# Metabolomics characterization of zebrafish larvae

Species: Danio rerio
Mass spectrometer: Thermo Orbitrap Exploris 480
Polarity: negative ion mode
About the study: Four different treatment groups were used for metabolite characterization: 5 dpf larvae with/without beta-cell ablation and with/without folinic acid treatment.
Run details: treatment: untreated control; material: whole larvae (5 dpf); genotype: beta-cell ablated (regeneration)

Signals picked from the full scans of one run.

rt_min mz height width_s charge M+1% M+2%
4.22 488.309 1.5e5 24 - - -
4.22 494.335 9.2e4 22 - - -
4.22 239.060 8.0e4 16 - - -
4.24 126.965 4.3e5 144 - - -
4.24 101.024 2.4e5 12 - - -
4.24 263.044 1.7e5 16 - - -
4.24 174.964 7.7e4 26 - - -
4.25 201.040 2.4e5 33 1 12 -
4.25 221.039 2.0e5 164 - - -
4.25 277.086 1.7e5 20 - - -
4.25 227.067 9.5e4 14 - - -
4.27 116.929 5.3e5 7 - - -
4.27 313.078 7.6e4 15 - - -
4.27 244.985 7.0e4 33 - - -
4.28 835.511 5.7e5 25 1 36 -
4.28 153.086 3.4e5 50 - - -
4.28 219.051 2.5e5 31 1 10 -
4.28 237.017 1.2e5 35 - - -
4.28 171.030 1.1e5 32 - - -
4.28 105.038 1.0e5 40 - - -
4.29 201.113 5.7e5 20 1 14 -
4.29 187.061 9.2e4 16 - - -
4.29 161.046 9.1e4 50 - - -
4.29 213.017 7.3e4 28 - - -
4.30 172.958 6.4e4 7 - - -
4.31 158.021 1.9e5 19 - - -
4.31 244.046 9.8e4 29 - - -
4.32 115.015 1.6e5 19 - - -
4.33 85.004 6.9e5 19 - - -
4.33 88.004 5.1e5 39 - - -
4.35 201.027 3.9e5 19 1 7 -
4.35 73.521 6.5e4 22 - - -
4.37 234.080 3.4e5 35 - - -
4.37 333.989 7.7e4 15 - - -
4.37 162.893 7.0e4 54 - - -
4.38 116.929 5.2e5 15 - - -
4.40 280.031 1.0e5 30 - - -
4.41 235.060 5.1e5 16 - - -
4.41 343.061 6.8e4 28 - - -
4.41 94.005 6.6e4 13 - - -
4.42 590.179 4.3e5 14 - - -
4.42 297.059 3.5e5 18 - - -
4.42 420.098 3.0e5 16 1 21 -
4.42 293.176 2.0e5 132 - - -
4.42 352.043 1.8e5 25 - - -
4.42 635.195 1.6e5 12 1 35 -
4.42 480.120 9.0e4 23 - - -
4.42 420.080 8.8e4 15 - - -
4.42 194.906 7.8e4 7 - - -
4.42 298.042 7.1e4 35 - - -
4.42 175.042 6.3e4 22 - - -
4.42 575.174 6.1e4 15 - - -
4.44 215.073 1.2e5 20 - - -
4.44 294.050 7.7e4 11 - - -
4.44 302.051 7.4e4 16 - - -
4.44 421.082 6.9e4 13 - - -
4.45 99.009 4.8e5 9 - - -
4.45 394.010 6.5e4 25 - - -
4.46 159.939 3.6e5 22 - - -
4.46 294.102 3.1e5 26 - - -
4.46 294.113 1.4e5 9 - - -
4.46 591.181 8.3e4 16 - - -
4.46 496.118 7.5e4 15 - - -
4.47 528.149 8.5e4 12 - - -
4.48 134.895 4.3e5 8 - - -
4.49 120.032 2.7e5 120 - - -
4.49 611.157 1.1e5 9 - - -
4.49 588.169 9.8e4 12 - - -
4.49 147.019 8.0e4 20 - - -
4.49 895.559 7.5e4 43 - - -
4.50 99.009 6.9e5 3 - - -
4.50 119.035 1.7e5 19 - - -
4.50 234.051 1.4e5 17 - - -
4.50 73.522 1.2e5 25 - - -
4.50 819.529 8.8e4 21 1 65 -
4.50 849.547 8.2e4 39 - - -
4.50 338.074 6.4e4 18 - - -
4.51 362.072 2.8e5 28 - - -
4.51 243.034 2.7e5 28 - - -
4.51 357.080 1.0e5 24 - - -
4.51 389.055 9.0e4 22 - - -
4.51 410.095 7.0e4 20 - - -
4.53 80.965 2.3e5 5 - - -
4.53 161.936 2.0e5 22 - - -
4.53 122.025 1.7e5 13 - - -
4.53 204.942 1.5e5 16 - - -
4.53 294.056 1.4e5 22 - - -
4.53 376.087 8.3e4 27 - - -
4.53 158.941 6.8e4 14 - - -
4.53 122.976 6.1e4 41 - - -
4.54 110.976 4.5e5 3 - - -
4.54 178.037 6.2e4 29 - - -
4.55 185.082 7.4e4 16 - - -
4.56 254.016 3.0e5 37 - - -
4.56 266.015 6.6e4 24 - - -
4.56 354.040 6.5e4 24 - - -
4.57 845.544 2.8e5 38 - - -
4.57 208.986 2.0e5 31 - - -
4.57 294.113 1.0e5 18 - - -
4.57 426.090 7.6e4 10 - - -
4.58 206.068 8.1e4 14 - - -
4.61 85.004 6.4e5 7 - - -
4.61 103.004 1.8e5 53 - - -
4.61 162.982 7.3e4 12 - - -
4.62 486.111 7.3e4 25 - - -
4.63 202.066 6.9e4 42 - - -
4.64 127.001 8.7e4 76 - - -
4.64 300.987 7.8e4 11 - - -
4.64 91.004 7.4e4 48 - - -
4.64 428.049 7.0e4 14 - - -
4.65 79.030 5.1e5 3 - - -
4.65 303.003 4.6e5 12 1 10 -
4.65 129.019 4.6e5 13 - - -
4.65 196.045 1.7e5 17 - - -
4.65 315.003 1.4e5 11 - - -
4.65 112.972 1.0e5 9 - - -
4.65 105.017 9.8e4 28 - - -
4.65 862.560 8.4e4 5 - - -
4.65 210.983 8.1e4 29 - - -
4.65 760.492 8.0e4 25 - - -
4.65 82.961 6.9e4 14 - - -
4.65 294.118 6.2e4 9 - - -
4.66 846.548 1.7e5 37 - - -
4.66 468.101 1.3e5 16 - - -
4.66 282.252 8.1e4 51 - - -
4.66 284.268 7.2e4 69 - - -
4.67 189.034 1.6e5 22 - - -
4.67 222.063 8.2e4 16 - - -
4.67 269.106 6.7e4 16 - - -
4.68 83.014 6.9e4 24 - - -
4.70 189.004 7.4e4 16 - - -
4.71 377.055 1.1e5 26 - - -
4.71 171.030 6.1e4 20 - - -
4.71 294.050 6.0e4 14 - - -
4.72 237.025 9.0e4 19 - - -
4.72 347.028 8.7e4 15 - - -
4.72 295.031 6.7e4 23 - - -
4.73 173.009 6.8e5 35 1 9 -
4.73 116.929 4.3e5 12 - - -
4.73 216.015 3.0e5 18 - - -
4.73 112.988 3.0e5 34 - - -
4.73 85.030 2.8e5 27 - - -
4.73 237.055 1.1e5 18 - - -
4.74 109.041 2.2e5 58 - - -
4.74 256.236 6.5e4 76 - - -
4.75 142.999 2.6e5 31 1 11 -
4.75 295.067 1.3e5 28 - - -
4.75 219.015 7.7e4 27 - - -
4.76 281.249 3.7e5 101 - - -
4.76 172.958 2.3e5 3 - - -
4.76 234.026 1.9e5 29 - - -
4.76 145.014 1.3e5 48 - - -
4.76 194.906 1.1e5 6 - - -
4.77 837.525 9.4e4 27 - - -
4.81 111.009 3.5e5 28 - - -
4.82 88.004 3.9e5 19 - - -
4.83 71.014 1.3e5 37 - - -
4.83 200.024 1.0e5 14 - - -
4.85 150.067 4.2e5 16 - - -
4.85 343.098 8.0e4 12 - - -
4.86 79.030 5.0e5 29 1 7 -
4.86 172.098 4.2e5 20 - - -
4.88 133.060 1.4e5 16 - - -
4.88 200.998 1.1e5 20 - - -
4.88 106.078 6.6e4 15 - - -
4.89 116.929 4.7e5 12 - - -
4.90 349.098 2.4e5 50 1 23 -
4.90 149.064 1.1e5 16 - - -
4.91 165.023 1.2e5 44 - - -
4.91 263.140 1.1e5 18 - - -
4.96 112.986 2.9e5 76 - - -
4.96 323.062 1.0e5 13 - - -
4.96 293.151 8.2e4 20 - - -
4.97 324.060 6.0e5 33 1 11 -
4.97 85.030 3.1e5 12 - - -
4.97 155.010 2.7e5 13 - - -
4.97 111.009 2.3e5 20 - - -
4.97 872.564 2.2e5 29 - - -
4.97 874.560 1.9e5 22 1 64 -
4.97 164.035 9.6e4 17 - - -
4.97 354.048 7.3e4 12 - - -
4.97 765.576 6.7e4 22 - - -
4.98 99.009 5.5e5 20 - - -
4.98 786.508 2.5e5 29 1 54 -
4.98 762.577 1.4e5 26 - - -
4.98 117.027 1.3e5 16 - - -
4.98 179.038 7.8e4 49 - - -
5.00 871.560 3.9e5 29 - - -
5.00 109.986 9.0e4 74 - - -
5.01 162.021 4.7e5 14 - - -
5.01 171.066 4.3e5 25 - - -
5.01 281.109 1.0e5 27 - - -
5.01 763.580 6.1e4 19 - - -
5.02 278.090 2.5e5 29 - - -
5.02 111.020 1.0e5 20 - - -
5.02 149.995 6.0e4 73 - - -
5.05 161.017 8.0e4 13 - - -
5.06 888.576 7.7e4 35 - - -
5.07 257.206 7.3e4 18 - - -
5.09 116.929 4.5e5 7 - - -
5.09 134.047 3.9e5 21 - - -
5.13 148.062 8.3e4 23 - - -
5.17 85.004 7.0e5 6 1 2 -
5.17 220.065 1.1e5 22 - - -
5.17 143.039 1.0e5 5 - - -
5.17 194.906 9.7e4 6 - - -
5.19 135.038 6.6e4 4 - - -
5.21 135.024 8.1e4 10 - - -
5.22 143.046 1.0e5 20 - - -
5.23 88.004 3.8e5 16 - - -
5.23 235.046 3.4e5 29 - - -
5.23 227.104 1.7e5 16 - - -
5.23 192.990 9.1e4 12 - - -
5.23 302.057 8.3e4 10 - - -
5.23 180.013 7.5e4 15 - - -
5.23 230.065 6.2e4 12 - - -
5.24 116.929 5.1e5 8 - - -
5.24 171.008 3.2e5 15 - - -
5.24 293.052 2.0e5 12 - - -
5.24 107.054 1.3e5 16 - - -
5.24 99.030 1.2e5 17 - - -
5.24 291.099 1.2e5 25 - - -
5.24 171.043 1.2e5 14 - - -
5.24 102.020 1.0e5 102 - - -
5.24 200.019 6.9e4 16 - - -
5.24 245.114 6.6e4 19 - - -
5.25 143.033 4.2e5 18 - - -
5.25 136.028 1.9e5 18 - - -
5.25 143.039 1.3e5 7 - - -
5.25 173.005 1.2e5 19 - - -
5.26 89.024 6.9e5 3 - - -
5.26 181.072 1.7e5 20 - - -
5.26 747.565 1.5e5 39 - - -
5.26 745.570 1.3e5 37 - - -
5.26 833.544 6.7e4 36 - - -
5.26 452.105 6.4e4 9 - - -
5.26 837.598 6.3e4 16 1 47 -
5.30 180.034 1.4e5 14 - - -
5.30 202.091 6.1e4 9 - - -
5.33 92.034 5.1e5 3 - - -
5.33 99.009 3.5e5 14 - - -
5.33 178.072 2.9e5 19 - - -
5.33 239.079 8.7e4 18 - - -
5.33 146.035 6.3e4 14 - - -
5.34 261.061 6.6e4 16 - - -
5.35 79.030 6.4e5 12 - - -
5.35 116.929 4.8e5 12 - - -
5.35 744.566 3.2e5 37 - - -
5.35 589.176 3.1e5 10 1 35 -
5.35 95.025 2.9e5 47 - - -
5.35 330.061 1.6e5 14 - - -
5.35 143.039 1.2e5 8 - - -
5.35 314.209 1.1e5 16 - - -
5.35 204.022 9.8e4 15 - - -
5.35 135.038 8.2e4 5 - - -
5.36 279.039 5.4e5 19 - - -
5.36 261.128 1.8e5 16 1 15 -
5.36 281.036 1.8e5 19 - - -
5.36 195.087 1.3e5 13 - - -
5.36 748.568 1.3e5 19 1 56 -
5.36 192.053 1.2e5 27 - - -
5.36 252.063 1.0e5 16 - - -
5.36 352.043 8.3e4 9 - - -
5.36 347.110 6.9e4 16 - - -
5.36 216.053 6.8e4 15 - - -
5.36 236.050 6.0e4 12 - - -
5.38 379.101 7.6e4 12 - - -
5.38 247.045 7.2e4 12 - - -
5.40 112.988 1.2e5 7 - - -
5.40 182.075 1.2e5 9 - - -
5.40 529.155 1.1e5 17 - - -
5.40 215.073 1.0e5 9 - - -
5.40 303.083 6.9e4 22 - - -
5.41 73.030 3.2e5 14 - - -
5.41 225.063 2.1e5 12 - - -
5.41 89.007 2.1e5 15 - - -
5.41 235.060 1.7e5 18 - - -
5.41 290.063 1.5e5 20 - - -
5.41 290.072 1.2e5 14 - - -
5.41 141.989 1.1e5 13 - - -
5.41 826.552 1.1e5 28 - - -
5.41 394.099 7.0e4 9 - - -
5.41 406.098 6.7e4 17 - - -
5.41 234.048 6.2e4 9 - - -
5.42 305.070 8.1e4 11 - - -
5.43 253.083 9.9e4 18 - - -
5.44 201.058 4.1e5 12 1 7 -
5.44 334.097 7.6e4 15 - - -
5.44 297.092 6.4e4 23 - - -
5.45 272.056 3.0e5 28 1 13 -
5.45 825.547 2.6e5 38 - - -
5.45 244.066 1.9e5 21 - - -
5.45 289.037 1.1e5 5 - - -
5.45 294.038 1.1e5 30 - - -
5.45 200.061 9.9e4 8 - - -
5.45 115.021 9.0e4 21 - - -
5.45 194.906 8.5e4 5 - - -
5.45 137.987 8.2e4 16 - - -
5.45 894.585 6.5e4 7 - - -
5.47 254.087 5.2e5 23 - - -
5.47 236.091 3.5e5 23 - - -
5.47 281.051 2.6e5 24 - - -
5.47 263.041 9.4e4 28 - - -
5.47 219.087 8.7e4 20 - - -
5.47 480.148 7.1e4 16 - - -
5.47 869.574 6.9e4 11 - - -
5.48 297.059 8.9e4 14 - - -
5.49 286.068 1.5e5 17 - - -
5.49 286.127 9.8e4 26 - - -
5.49 225.098 8.3e4 14 - - -
5.49 234.079 7.7e4 25 - - -
5.51 227.059 7.5e4 24 - - -
5.52 333.094 5.1e5 17 - - -
5.52 471.149 3.1e5 20 1 24 -
5.52 307.067 1.9e5 29 - - -
5.52 344.118 1.6e5 17 - - -
5.52 91.029 1.4e5 11 - - -
5.52 236.058 1.4e5 3 1 27 -
5.52 839.563 1.4e5 27 - - -
5.52 761.581 1.1e5 26 - - -
5.52 469.134 8.5e4 9 - - -
5.52 336.104 6.1e4 5 - - -
5.53 90.028 6.1e5 7 - - -
5.53 89.028 1.5e5 18 - - -
5.53 188.045 6.9e4 20 - - -
5.54 274.053 1.2e5 13 - - -
5.56 348.092 2.3e5 22 - - -
5.56 300.092 8.1e4 21 - - -
5.56 236.050 7.0e4 17 - - -
5.57 88.004 3.7e5 7 - - -
5.57 289.068 2.5e5 24 - - -
5.58 190.052 1.7e5 16 - - -
5.58 264.074 1.3e5 22 - - -
5.58 868.570 1.3e5 16 - - -
5.58 457.134 1.0e5 20 - - -
5.58 299.075 9.9e4 20 - - -
5.58 870.577 6.5e4 28 - - -
5.58 553.152 6.3e4 21 - - -
5.59 326.111 3.3e5 20 - - -
5.59 495.147 8.5e4 22 - - -
5.59 287.058 6.0e4 16 - - -
5.60 116.929 4.1e5 9 - - -
5.60 191.045 6.0e4 24 - - -
5.61 474.168 4.2e5 21 1 18 -
5.61 186.046 2.3e5 24 - - -
5.61 312.095 6.2e4 22 - - -
5.61 161.026 6.1e4 20 - - -
5.62 318.082 6.1e4 26 - - -
5.64 85.004 6.3e5 7 - - -
5.64 399.128 5.2e5 19 - - -
5.64 822.548 4.2e5 32 - - -
5.64 238.085 3.5e5 24 - - -
5.64 824.544 3.5e5 34 - - -
5.64 304.067 1.9e5 20 - - -
5.64 300.193 1.5e5 18 - - -
5.66 163.045 4.3e5 28 - - -
5.67 109.041 1.8e5 50 - - -
5.67 327.114 6.4e4 23 - - -
5.69 736.492 1.7e5 34 - - -
5.69 236.099 1.4e5 6 - - -
5.69 422.114 7.3e4 25 - - -
5.69 218.068 7.0e4 25 - - -
5.70 116.929 4.3e5 3 - - -
5.70 163.039 1.3e5 22 - - -
5.70 172.044 1.3e5 23 - - -
5.70 190.044 8.6e4 16 - - -
5.70 157.012 6.8e4 27 - - -
5.70 410.134 6.2e4 19 - - -
5.71 252.074 1.1e5 26 - - -
5.71 89.028 9.9e4 13 - - -
5.72 838.560 1.9e5 34 - - -
5.72 823.555 1.8e5 39 - - -
5.72 423.138 1.3e5 13 - - -
5.72 253.050 8.9e4 15 - - -
5.72 161.022 8.4e4 147 - - -
5.72 342.050 7.8e4 18 - - -
5.72 737.495 7.3e4 14 - - -
5.74 400.131 8.1e4 18 - - -
5.74 251.079 7.0e4 13 - - -
5.75 88.004 4.0e5 13 - - -
5.75 325.092 6.6e4 16 - - -
5.76 79.030 4.8e5 7 - - -
5.76 164.058 3.0e5 27 - - -
5.76 388.112 2.1e5 9 - - -
5.76 293.151 1.7e5 18 1 18 -
5.76 397.116 8.6e4 10 - - -
5.76 135.042 6.4e4 31 - - -
5.77 256.095 2.1e5 22 - - -
5.77 187.055 1.8e5 16 - - -
5.79 103.015 8.3e4 11 - - -
5.79 91.031 6.2e4 9 - - -
5.80 159.034 1.3e5 14 - - -
5.80 797.544 8.8e4 18 - - -
5.80 198.019 7.5e4 30 - - -
5.80 894.586 7.0e4 17 - - -
5.81 108.020 8.8e4 9 - - -
5.83 184.019 1.9e5 18 - - -
5.83 152.023 1.1e5 18 - - -
5.83 114.031 6.6e4 3 - - -
5.84 159.028 3.6e5 17 - - -
